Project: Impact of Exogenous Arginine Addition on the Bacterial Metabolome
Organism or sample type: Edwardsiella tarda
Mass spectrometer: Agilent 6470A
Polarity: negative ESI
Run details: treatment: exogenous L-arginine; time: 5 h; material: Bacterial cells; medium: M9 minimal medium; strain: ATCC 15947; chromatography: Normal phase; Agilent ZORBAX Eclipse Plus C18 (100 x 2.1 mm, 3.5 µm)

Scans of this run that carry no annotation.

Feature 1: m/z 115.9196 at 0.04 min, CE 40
[72.9919,2],[99.9246,37],[100.9247,2],[100.9868,3],[115.9197,100]

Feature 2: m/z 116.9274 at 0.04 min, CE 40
[73.0281,1],[99.9246,20],[100.9246,3],[116.9277,100]

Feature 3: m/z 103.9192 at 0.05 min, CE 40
[87.9241,3],[103.9194,100]

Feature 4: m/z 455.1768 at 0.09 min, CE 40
[78.9577,29],[87.9237,19],[99.9250,26],[103.9188,37],[145.8446,17],[146.9603,28],[173.8687,17],[174.9543,28],[178.8740,24],[218.9433,40],[218.9693,100],[240.8410,18],[267.7874,16],[366.7859,20],[370.3366,21],[408.2178,18]

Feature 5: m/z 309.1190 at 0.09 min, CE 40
[87.9242,72],[90.9324,11],[99.9246,10],[102.9474,100],[103.9190,82],[104.9270,10],[118.9429,22],[130.8879,34],[146.8828,23],[146.9376,79],[160.8625,12],[162.8783,11],[174.8775,59],[175.8492,26],[176.8574,21],[178.8730,22],[190.8726,24],[190.9273,34],[193.8601,29],[194.8666,16],[197.8768,12],[204.8871,10],[212.8784,24],[218.8679,71],[234.8637,21],[236.8793,22],[262.8574,44],[280.8685,46]

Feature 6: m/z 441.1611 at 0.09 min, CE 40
[99.9244,71],[103.9193,63],[156.8980,45],[224.7590,100],[283.8026,97],[285.8112,53],[325.0440,52]

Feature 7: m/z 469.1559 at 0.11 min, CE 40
[87.9240,32],[99.9245,15],[102.9474,18],[103.9188,29],[130.8877,49],[146.9380,20],[146.9597,25],[174.8779,97],[174.9553,40],[175.8486,17],[178.8733,17],[193.8595,28],[204.8873,15],[218.8676,64],[220.9174,60],[234.9018,17],[236.8789,23],[242.8440,16],[262.8581,35],[280.8669,19],[283.8014,35],[312.3679,16],[322.8796,100],[464.2712,15]

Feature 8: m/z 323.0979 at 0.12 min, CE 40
[87.9240,28],[99.9246,19],[102.9476,32],[103.9189,54],[116.9632,26],[130.8876,79],[130.9425,19],[146.9375,38],[160.9536,15],[162.8777,15],[174.8777,100],[175.8483,17],[176.8566,15],[178.8730,27],[190.9276,18],[193.8601,23],[204.8887,16],[206.9044,12],[210.8623,12],[212.8787,18],[218.8677,69],[222.8620,17],[234.8628,13],[234.8990,14],[236.8790,17],[250.8942,34],[262.8578,47],[280.8693,46]

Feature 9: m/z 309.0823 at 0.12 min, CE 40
[74.9523,9],[87.9241,56],[89.9242,8],[102.9475,100],[103.9188,59],[118.9422,19],[130.8877,29],[130.9424,9],[146.8825,33],[146.9377,61],[150.9140,8],[174.8775,52],[175.8487,17],[176.8565,17],[178.8730,24],[180.8730,11],[190.8720,18],[190.9280,25],[193.8598,26],[212.8775,17],[218.8678,53],[221.2696,14],[234.8615,10],[236.8777,20],[250.8939,12],[262.8586,32],[278.8515,11],[280.8682,37]

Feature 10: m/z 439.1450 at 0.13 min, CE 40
[78.9576,27],[87.9241,30],[99.9242,35],[103.9188,40],[175.8484,20],[220.1552,100],[233.0990,18],[263.7748,33],[283.8019,94]

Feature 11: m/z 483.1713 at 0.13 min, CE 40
[51.9268,11],[87.9242,14],[102.9474,32],[103.9192,14],[130.8879,15],[146.9377,14],[146.9598,18],[174.8774,33],[174.9550,21],[218.8664,15],[219.0361,100],[262.8588,25],[333.7386,11],[344.9856,12],[364.7985,13]

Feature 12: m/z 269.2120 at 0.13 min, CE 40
[87.9241,7],[99.9242,11],[103.9189,15],[150.9144,8],[181.8966,24],[183.9126,28],[212.8776,6],[220.7628,7],[223.9074,21],[224.7682,9],[241.9178,13],[251.2019,6],[269.2116,100]

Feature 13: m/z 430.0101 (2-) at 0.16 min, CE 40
[76.0970,5],[78.9578,100],[87.9248,6],[99.9246,8],[102.6905,5],[121.4111,5],[181.2697,6],[223.2753,11],[399.3411,6],[781.0655,6]

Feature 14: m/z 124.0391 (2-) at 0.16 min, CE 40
[53.3296,8],[54.0886,7],[55.0177,10],[57.8026,7],[67.0176,10],[68.9969,9],[69.0334,64],[81.0333,13],[83.0125,16],[87.9240,100],[89.0361,8],[95.0128,27],[96.9917,67],[97.0283,86],[97.1883,8],[105.9348,41],[109.0153,17],[109.9997,57],[124.0390,48],[187.2463,8],[218.7290,68]

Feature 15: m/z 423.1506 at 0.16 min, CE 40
[87.9240,45],[99.9247,100],[100.9248,18],[103.9189,58],[115.9194,50],[130.9421,24],[143.8748,20],[144.8867,21],[146.8822,26],[148.8739,20],[168.9665,16],[174.9539,20],[175.8493,26],[193.8604,27],[205.8602,19],[227.1996,20],[263.7766,27],[283.8007,63],[320.1649,21],[329.7372,20],[350.8034,31]

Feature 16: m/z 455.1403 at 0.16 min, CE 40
[65.0235,20],[103.9192,56],[155.1234,25],[174.9556,29],[175.8492,35],[177.8654,20],[193.8592,28],[218.7907,48],[218.8174,100],[263.7747,27],[279.7670,20],[283.8004,56],[308.8599,25],[308.8983,28],[327.2383,20],[351.8008,20],[377.7429,24]

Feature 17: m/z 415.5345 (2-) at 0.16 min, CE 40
[78.9577,100],[99.9247,25],[102.4846,9],[134.0461,10],[135.8733,7],[137.0942,8],[144.8661,7],[156.8898,8],[218.7421,31],[218.7696,34],[382.6563,9],[440.4570,10],[447.5353,11],[594.4424,9],[666.4992,9]

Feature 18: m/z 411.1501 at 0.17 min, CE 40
[59.9876,12],[65.9889,10],[78.9577,32],[87.9240,29],[99.9249,20],[103.9189,30],[146.8825,32],[175.8480,13],[176.8573,18],[178.8717,18],[190.8720,19],[193.8591,28],[212.8789,32],[263.7741,25],[276.8064,16],[279.7688,16],[281.8071,17],[283.8008,30],[308.8089,100],[352.7982,35]

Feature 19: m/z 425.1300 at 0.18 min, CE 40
[87.9240,73],[103.9188,64],[130.8879,31],[146.8828,100],[174.8779,39],[175.8500,36],[176.8570,49],[178.8721,30],[190.8733,62],[193.8598,42],[212.8783,54],[221.9529,38],[224.8618,22],[252.8194,21],[263.7755,33],[264.8185,20],[268.8508,19],[278.8526,67],[280.8149,20],[282.7944,21],[283.8028,52],[284.8082,21],[308.8090,91],[312.8432,19],[324.8047,32],[336.8050,26],[352.7982,66],[356.8326,17]

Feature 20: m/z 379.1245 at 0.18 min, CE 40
[87.9239,30],[99.9245,100],[100.9246,10],[102.9475,28],[103.9188,46],[146.8822,14],[146.9374,21],[172.8629,59],[174.8783,10],[175.8486,12],[176.8573,12],[187.8502,32],[188.8573,26],[190.8727,11],[190.9279,12],[193.8604,18],[205.8612,57],[212.8786,12],[216.8523,20],[219.9619,48],[263.7737,11],[271.8391,13],[277.7927,12],[278.7979,31],[281.8067,10],[283.8013,47],[292.7776,19],[308.8106,14]

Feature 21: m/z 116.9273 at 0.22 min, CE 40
[73.0282,2],[99.9245,19],[100.9247,3],[116.9276,100]

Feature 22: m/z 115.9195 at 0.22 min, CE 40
[72.9918,3],[73.0282,2],[99.9246,40],[100.9868,4],[115.9196,100]

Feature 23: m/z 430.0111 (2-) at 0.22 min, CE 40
[66.7709,4],[69.2945,5],[74.1950,6],[78.9578,100],[85.4988,6],[99.9246,10],[146.9384,6],[182.7507,5],[191.6793,5],[218.4736,7],[218.4991,47],[269.2930,6],[284.7663,5],[346.3243,5],[706.6315,5]

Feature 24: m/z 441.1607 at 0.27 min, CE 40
[57.0527,9],[63.9237,9],[78.9579,12],[87.9242,22],[99.9248,10],[103.9191,43],[157.8132,9],[174.9554,21],[175.8492,17],[193.8597,19],[240.1482,10],[251.8111,10],[255.1471,9],[263.7759,25],[268.8109,12],[279.7697,26],[283.8018,100],[284.7262,10],[284.8045,13],[306.8294,22],[351.7863,10]

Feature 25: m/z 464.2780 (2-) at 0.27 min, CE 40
[78.9577,10],[87.9240,5],[99.9244,9],[174.9553,8],[175.8493,7],[193.8598,8],[196.0371,5],[218.8750,18],[263.7744,12],[263.8106,9],[265.7906,8],[267.2327,100],[267.2654,4],[267.8069,11],[279.7699,22],[283.8007,65],[307.8018,9],[351.7906,18],[369.8016,15],[395.7803,22],[413.7896,5],[464.2776,48]

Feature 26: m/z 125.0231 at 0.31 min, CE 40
[55.0290,4],[68.9969,8],[69.0333,32],[79.0178,4],[81.0331,10],[82.0048,8],[82.0284,15],[84.0443,4],[95.0120,5],[96.9919,39],[97.0283,36],[97.9996,16],[98.0238,5],[110.0000,22],[125.0232,100]

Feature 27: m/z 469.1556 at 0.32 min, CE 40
[54.3914,45],[67.2585,44],[85.5493,51],[86.1481,46],[221.6908,82],[221.7156,100],[285.7848,46],[306.6961,49]

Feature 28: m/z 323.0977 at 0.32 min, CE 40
[56.5618,16],[122.1465,14],[128.6769,14],[154.7507,13],[220.0922,100],[250.0089,14],[303.4587,15]

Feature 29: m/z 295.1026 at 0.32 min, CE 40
[127.0662,91],[157.0497,100],[179.9587,95],[195.9874,87]

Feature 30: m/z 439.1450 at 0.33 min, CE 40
[138.0289,23],[220.9308,22],[221.1795,100],[234.8074,24],[409.4117,23]

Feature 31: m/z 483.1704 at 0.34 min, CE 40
[90.6463,12],[107.7500,12],[114.5931,12],[120.2306,10],[129.0182,11],[203.3463,10],[218.8751,100],[225.5945,11]

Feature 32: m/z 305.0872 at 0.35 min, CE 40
[74.9683,52],[99.0073,100],[111.9236,48],[150.8481,45],[177.8968,59],[241.2947,44]

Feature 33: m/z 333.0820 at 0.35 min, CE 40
[59.9986,14],[61.0473,13],[69.0192,13],[116.9814,17],[130.0227,16],[220.1886,100],[242.0077,14]

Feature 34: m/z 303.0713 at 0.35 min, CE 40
[54.9289,19],[68.9966,27],[70.9049,18],[98.1339,23],[219.1938,100],[219.2204,47]

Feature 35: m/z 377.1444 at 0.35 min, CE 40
[79.0177,100],[89.8961,35],[219.1995,49],[224.7611,50],[346.3122,41],[377.1478,39]

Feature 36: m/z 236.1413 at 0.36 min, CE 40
[113.0229,9],[151.0754,23],[177.1281,9],[220.7910,42],[221.1174,24],[236.1412,100]

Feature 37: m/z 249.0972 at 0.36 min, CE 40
[59.0124,35],[76.1091,38],[87.0077,36],[93.0334,50],[221.1106,65],[221.1360,100]

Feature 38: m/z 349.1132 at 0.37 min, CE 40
[51.0482,13],[56.3622,12],[58.7433,12],[68.6170,13],[99.0074,13],[113.2486,14],[117.2825,12],[219.3213,18],[219.3465,100]

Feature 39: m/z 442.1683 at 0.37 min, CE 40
[64.0005,72],[79.0181,100],[90.9747,71],[246.2605,80]

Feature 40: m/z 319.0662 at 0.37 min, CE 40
[50.3584,21],[54.9140,22],[66.4725,23],[69.7168,20],[79.2275,23],[89.5098,22],[99.0076,100],[135.6270,21],[220.4464,75],[220.4734,48]

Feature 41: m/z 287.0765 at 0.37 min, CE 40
[55.0097,46],[216.0639,47],[218.7617,100],[235.8261,57],[287.0788,71]

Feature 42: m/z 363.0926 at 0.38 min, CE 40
[54.3516,39],[79.0177,57],[162.4190,39],[223.1858,100],[345.7653,42]

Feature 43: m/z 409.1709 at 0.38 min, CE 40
[79.0179,100],[79.0890,90],[109.8851,76],[141.0816,76],[198.8104,78],[202.1077,78],[275.7916,85]

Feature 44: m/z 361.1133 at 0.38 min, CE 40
[64.9615,26],[152.9796,22],[219.0000,93],[219.0269,100],[233.0343,25],[262.9987,22],[265.7905,24]

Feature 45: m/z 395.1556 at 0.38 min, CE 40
[113.0233,13],[157.0149,15],[161.0457,12],[218.9020,100],[261.7657,13],[295.2358,14]

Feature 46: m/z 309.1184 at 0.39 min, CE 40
[80.9168,24],[165.1983,22],[171.8346,22],[220.1474,100],[220.1733,35],[226.0862,21],[238.7869,22]

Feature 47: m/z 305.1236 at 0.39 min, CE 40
[70.8864,35],[71.0125,45],[99.0071,100],[100.9008,41],[173.0427,45],[298.2755,46]

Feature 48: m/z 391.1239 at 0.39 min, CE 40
[51.1857,20],[55.0307,17],[58.5471,17],[74.5865,18],[78.1486,17],[79.0177,19],[91.5120,20],[123.4481,18],[219.5025,100],[219.5282,27]

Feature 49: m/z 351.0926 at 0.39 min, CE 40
[137.0665,41],[219.7603,92],[219.7880,100],[263.2816,34]

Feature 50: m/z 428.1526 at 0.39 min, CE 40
[88.9784,53],[170.9881,60],[224.7776,100],[271.1682,53]

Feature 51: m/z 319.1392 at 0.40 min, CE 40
[54.9827,14],[75.0576,14],[95.0815,16],[99.0074,57],[219.9431,100]
